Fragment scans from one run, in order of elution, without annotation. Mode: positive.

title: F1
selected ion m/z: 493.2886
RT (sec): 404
# m/z  Abundance
493.2879  7
411.2447  4
378.1784  3
369.2013  3
326.1352  4
313.2815  5
247.2450  3
246.9865  4
230.9902  5
229.0495  4
228.9751  4
221.1517  3
191.0637  4
184.0741  100
155.0109  56
151.0741  4
149.1363  4
135.1203  6
125.0073  6
121.0995  4
119.0887  4
109.1099  4
104.1116  21
98.9889  33
95.0852  4
87.0500  3
86.1038  4

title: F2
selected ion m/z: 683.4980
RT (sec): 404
# m/z  Abundance
683.5043  100
681.4815  4
680.4734  2
662.5466  2
623.0782  2
531.2339  2
504.3418  2
485.2560  5
399.2421  2
389.1735  2
378.2318  2
355.2551  2
355.1683  2
354.2672  2
351.2505  5
291.2121  2
237.1428  2
235.0835  2
209.1143  2
196.1351  2
186.1500  2
184.0680  2
175.1481  2
174.0275  2
169.0959  1
149.0965  3
104.1108  3
81.0755  2

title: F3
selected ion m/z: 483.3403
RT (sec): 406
# m/z  Abundance
483.3404  100
481.2876  2
480.3369  3
465.3456  2
407.2136  2
348.8899  2
338.2220  2
333.2405  2
315.2996  2
314.2750  5
313.2675  21
308.2953  3
275.0268  2
239.2463  2
239.0879  2
219.1128  2
191.1054  5
185.0714  3
184.0741  18
181.0256  9
175.0342  3
155.0120  2
145.1006  2
126.0273  3
125.0045  3
104.1112  4
98.9875  5
83.0941  3

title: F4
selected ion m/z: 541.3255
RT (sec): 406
# m/z  Abundance
539.3163  20
539.2738  8
504.3375  4
493.2207  5
486.2640  9
485.2627  100
483.2505  9
480.4725  4
409.3370  4
339.2907  6
146.9856  6
104.1109  56
86.1014  6

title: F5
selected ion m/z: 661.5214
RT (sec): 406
# m/z  Abundance
426.2824  4
367.1598  3
329.2692  6
298.2410  4
297.2422  26
293.2412  4
281.2402  4
280.2361  16
279.2319  100
262.2241  7
261.2198  23
243.2136  4
224.1703  3
209.1558  6
201.1638  4
196.1376  4
177.1680  3
177.1284  3
165.1257  4
161.1376  4
147.1188  5
137.1351  6
135.1208  3
109.1058  7
95.0901  10

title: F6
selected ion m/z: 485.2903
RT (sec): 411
# m/z  Abundance
483.3461  16
483.3112  15
482.2886  8
427.2866  11
354.1960  5
353.2031  12
329.2037  6
323.1719  5
319.1647  5
314.2720  11
313.2703  100
311.1856  10
272.0242  6
243.1025  6
242.0142  6
216.0235  5
210.1291  8
188.0683  17
176.9986  6
175.1476  6
173.0213  9
159.0879  9
159.0581  6
155.0126  26
123.0849  6
121.0708  5
98.9902  10
95.0916  9

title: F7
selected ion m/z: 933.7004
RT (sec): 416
# m/z  Abundance
638.2676  3
637.4463  9
636.4578  28
635.4459  100
635.3440  4
634.3402  3
631.4000  3
631.3262  4
539.3124  4
536.2350  6
504.2878  3
502.2005  4
501.3716  3
469.3006  4
465.2775  3
464.2777  4
453.3100  14
356.2211  11
355.2140  47
338.2087  15
337.2014  38
337.1326  3
333.1613  6
315.1489  4
308.1398  3
229.0445  3
175.1178  4
138.1340  4

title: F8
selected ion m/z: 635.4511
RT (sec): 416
# m/z  Abundance
633.3544  8
502.2607  5
500.0929  4
480.2834  4
456.8139  4
378.2349  4
356.2118  15
355.2114  100
355.1607  7
353.1639  4
338.2101  10
337.2036  74
335.2137  5
335.0133  4
333.1678  9
326.2090  4
319.2152  5
290.2058  4
233.0529  4
207.1004  4
191.1048  4
181.0893  4
167.1038  5
165.0922  9
155.0154  4
147.1248  7
125.0645  4
95.0573  5

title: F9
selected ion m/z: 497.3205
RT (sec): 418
# m/z  Abundance
497.3216  100
495.3422  2
495.3008  4
473.3322  2
355.2056  2
341.1712  2
339.2125  2
339.1851  2
337.2591  3
325.2712  2
317.2001  2
313.2778  2
311.1391  2
294.2404  2
283.1099  2
246.9891  2
240.1030  2
236.1485  2
185.0689  2
184.0759  14
167.9882  1
165.0915  2
161.1306  1
158.1220  2
155.0121  4
125.0045  2
104.1089  6
100.9992  2

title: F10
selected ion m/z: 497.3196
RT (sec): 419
# m/z  Abundance
497.3222  100
495.2992  6
479.3282  3
413.1925  6
383.1016  3
352.1870  3
319.1953  4
293.1771  3
283.2717  3
281.1375  3
245.1616  3
241.1531  3
240.1013  3
237.0325  4
236.1517  3
199.1499  3
193.1192  3
184.0715  33
179.1039  3
172.8949  3
155.0071  4
148.1237  3
132.0432  4
125.0068  5
105.0728  3
104.1120  4
98.9925  4
95.0893  3

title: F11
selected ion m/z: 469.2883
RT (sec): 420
# m/z  Abundance
428.1547  4
427.2776  5
339.1895  4
337.1988  11
312.1338  5
291.0616  5
289.2522  4
281.1400  7
261.1811  5
242.1131  4
229.0566  6
225.0312  5
213.1653  4
201.1626  5
197.0743  6
191.1130  5
189.1643  4
173.0209  9
159.1194  5
155.0114  100
154.9853  5
150.1045  6
149.1302  5
136.0799  5
129.0676  6
116.9952  5
104.1092  4
98.9877  53

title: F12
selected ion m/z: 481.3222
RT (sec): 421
# m/z  Abundance
481.3246  100
437.2549  5
337.2066  6
335.2067  5
319.1943  5
318.2382  6
317.2511  4
313.2798  6
310.9101  4
284.8689  5
277.1416  5
229.0396  4
228.9729  4
227.1823  6
227.0699  4
211.0339  5
201.1713  4
199.9830  4
189.1615  4
177.0887  5
174.9835  5
170.9963  4
152.0438  5
151.1118  4
149.0992  4
123.0455  8
98.9916  6
88.0236  5

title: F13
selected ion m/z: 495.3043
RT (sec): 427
# m/z  Abundance
495.3097  10
433.2655  4
424.2603  3
419.2467  4
404.2591  4
374.6650  3
313.2794  6
305.2384  4
283.1740  4
251.0229  6
217.1864  4
201.1671  4
187.1077  3
184.0749  42
173.0133  5
165.0942  5
156.0196  7
155.0131  100
151.1175  4
145.1084  3
125.0009  8
123.1208  7
119.0912  3
109.1046  7
107.0870  6
98.9891  29
95.0900  5
69.0768  4

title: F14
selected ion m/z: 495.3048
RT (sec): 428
# m/z  Abundance
495.3096  13
355.1831  8
351.0631  4
273.2188  4
251.1219  5
235.1445  5
235.1256  5
229.0481  4
217.2014  5
184.0705  31
177.1646  4
176.9988  6
173.0227  4
161.1367  9
156.0135  5
155.0132  100
147.1201  7
146.1091  5
145.1011  5
133.1025  4
131.0753  6
124.9992  5
117.0023  6
105.0742  4
104.1125  5
98.9888  57
97.1069  4
95.0920  5

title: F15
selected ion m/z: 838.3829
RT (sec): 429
# m/z  Abundance
838.3883  100
742.0964  5
648.1893  6
537.1774  5
465.3218  5
451.2615  6
447.3038  9
442.3325  5
434.2845  6
431.3164  13
430.2971  6
429.2905  6
421.2816  5
421.2123  4
391.2279  5
359.2437  4
321.2359  6
289.2054  4
281.1509  5
264.0675  5
244.1316  6
209.1186  4
207.0722  5
191.1820  5
177.1273  5
169.0816  5
116.0715  5
93.0722  5

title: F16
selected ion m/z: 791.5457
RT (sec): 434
# m/z  Abundance
791.5515  27
469.2789  4
453.2970  3
452.2728  22
451.2715  100
439.2257  3
434.2642  10
433.2589  22
415.2524  12
399.3229  3
399.2704  4
360.2868  4
359.2901  6
320.2525  4
319.2220  5
318.2065  3
317.2112  3
209.1607  4
209.1184  3
195.0988  3
177.1176  3

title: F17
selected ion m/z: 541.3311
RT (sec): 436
# m/z  Abundance
541.3341  100
539.2549  4
499.3655  6
498.3628  26
497.3580  55
463.1559  4
448.2299  8
447.2212  18
425.3082  4
421.2161  3
369.2105  4
358.9427  4
346.9790  4
324.1100  4
285.2537  4
268.9425  3
261.0724  4
260.0859  4
251.1352  5
251.0027  4
250.1830  4
215.1215  3
214.9933  4
198.9745  48
189.1535  4
164.0843  3
135.1185  4
135.0082  4

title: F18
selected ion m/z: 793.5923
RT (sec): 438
# m/z  Abundance
533.0591  4
500.3255  5
499.3126  8
497.3559  5
497.2915  4
468.3142  4
467.3158  8
451.2641  3
429.2428  3
421.2920  3
415.0677  4
365.2252  3
353.2059  7
323.2897  3
320.2259  17
319.2228  100
305.2851  3
293.2267  4
217.0445  3
174.0343  4
173.0736  3
173.0208  5
165.1557  3
155.0143  15

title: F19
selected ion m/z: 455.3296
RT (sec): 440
# m/z  Abundance
455.3298  100
453.2480  5
401.2413  6
387.0871  5
339.2318  6
329.0939  6
319.1906  7
308.1296  6
242.1993  7
214.1623  6
202.1699  6
202.1192  5
196.1239  6
195.1387  6
191.1839  6
189.1636  7
189.0939  6
184.8884  5
159.1205  7
155.0114  7
148.1242  5
133.1013  6
115.0413  14

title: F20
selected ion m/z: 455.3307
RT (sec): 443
# m/z  Abundance
455.3304  100
448.7428  2
400.1946  2
364.2843  2
363.2851  4
345.0962  2
332.8522  2
323.2202  2
297.0612  2
247.2025  2
242.1454  2
217.1057  2
210.9754  1
176.0697  1
175.1540  2
137.0317  2
136.0606  2
119.0928  1
118.9213  1
116.0425  3
115.0417  18
98.9910  3
97.0699  2

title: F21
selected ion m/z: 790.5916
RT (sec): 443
# m/z  Abundance
469.3145  4
468.3132  32
467.3101  100
466.3009  10
346.2713  6

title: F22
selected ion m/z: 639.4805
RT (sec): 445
# m/z  Abundance
639.4863  8
376.2458  9
375.2391  47
359.2286  4
358.2336  16
357.2281  100
346.2695  4
340.2209  7
339.2197  51
321.2068  5

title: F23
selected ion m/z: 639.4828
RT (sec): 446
# m/z  Abundance
639.4827  14
376.2440  12
375.2400  49
358.2335  14
357.2288  100
346.2694  5
341.2032  5
340.2209  10
339.2183  49
321.2078  4

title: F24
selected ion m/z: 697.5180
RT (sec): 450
# m/z  Abundance
697.5188  100
695.4861  6
694.4375  6
677.3047  5
658.4466  6
655.3973  6
596.3958  6
584.3120  9
506.8027  7
399.2023  6
377.1884  7
347.2040  5
346.2682  18
333.2116  6
315.2277  6
312.2012  6
288.9246  6
285.2372  7
263.1137  7
243.1445  7
223.0887  8
209.1138  9
207.0694  6
196.1143  6
191.1335  13
187.1071  7
163.1564  5
133.0878  24

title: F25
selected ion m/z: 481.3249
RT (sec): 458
# m/z  Abundance
481.3280  100
479.2811  6
479.2345  8
478.3619  7
411.2700  6
357.2395  6
318.2439  8
317.2431  54
313.1570  6
259.1314  7
247.1682  7
246.9855  10
215.1731  6
204.1022  6
201.1603  14
194.1284  7
184.0785  8
177.0928  6
171.0373  6
149.1373  5
145.1050  7
138.0627  6
137.0590  6
135.1211  9
105.0778  6

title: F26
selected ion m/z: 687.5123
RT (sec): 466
# m/z  Abundance
378.2643  12
377.2631  50
335.2469  4
334.2426  14
333.2387  100
331.2333  3

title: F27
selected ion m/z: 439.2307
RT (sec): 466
# m/z  Abundance
356.2173  4
355.2148  7
339.2221  6
338.2102  11
337.2043  100
335.2062  4
321.1909  3
320.1984  8
319.1938  23
297.1385  4
288.1105  4
213.1209  5
211.1502  5
190.0937  4
189.1681  4
180.1043  3
177.0899  5
165.0903  9
163.0695  4
139.1104  4
133.9894  4
133.0999  8
125.1045  3
123.0477  6
120.0826  3
119.0969  3
111.0298  4
105.0749  3

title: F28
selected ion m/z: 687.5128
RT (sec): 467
# m/z  Abundance
623.3449  6
556.8346  5
534.8616  5
501.2330  5
381.2064  6
378.2762  9
377.2631  11
374.2947  6
363.1976  8
335.2576  7
334.2423  19
333.2408  100
333.1820  7
321.1659  8
311.1560  5
255.1231  7
241.1122  6
238.9158  5
237.1083  7
227.1030  5
156.9904  5
145.1236  6
125.0991  6

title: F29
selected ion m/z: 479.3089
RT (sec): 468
# m/z  Abundance
479.3123  100
461.2978  7
408.2414  6
396.2581  11
395.2552  11
357.2644  7
357.2254  6
328.1998  6
327.1888  18
317.2491  14
286.2543  7
277.2181  7
265.0783  7
219.0296  6
217.1947  8
215.1737  7
208.0994  6
193.0880  6
192.0669  6
191.1059  8
187.0415  14
183.1472  6
175.1479  17
175.1142  6
155.0087  6
97.1126  6
97.0686  6
95.0918  12

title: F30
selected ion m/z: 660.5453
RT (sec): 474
# m/z  Abundance
350.2892  3
349.2892  20
348.2853  100
335.2535  12
333.2381  4

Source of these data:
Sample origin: Mus musculus
Mass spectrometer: maXis 4G
Study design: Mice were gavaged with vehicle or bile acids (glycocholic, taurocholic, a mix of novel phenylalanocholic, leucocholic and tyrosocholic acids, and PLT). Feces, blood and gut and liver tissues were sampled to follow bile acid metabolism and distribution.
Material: feces
Treatment: glycocholic acid gavage
Extract: methanol-water (7:3)
Time: time point 3
Dataset: Bile acids gavage experiment
Keywords: bile acids, mice
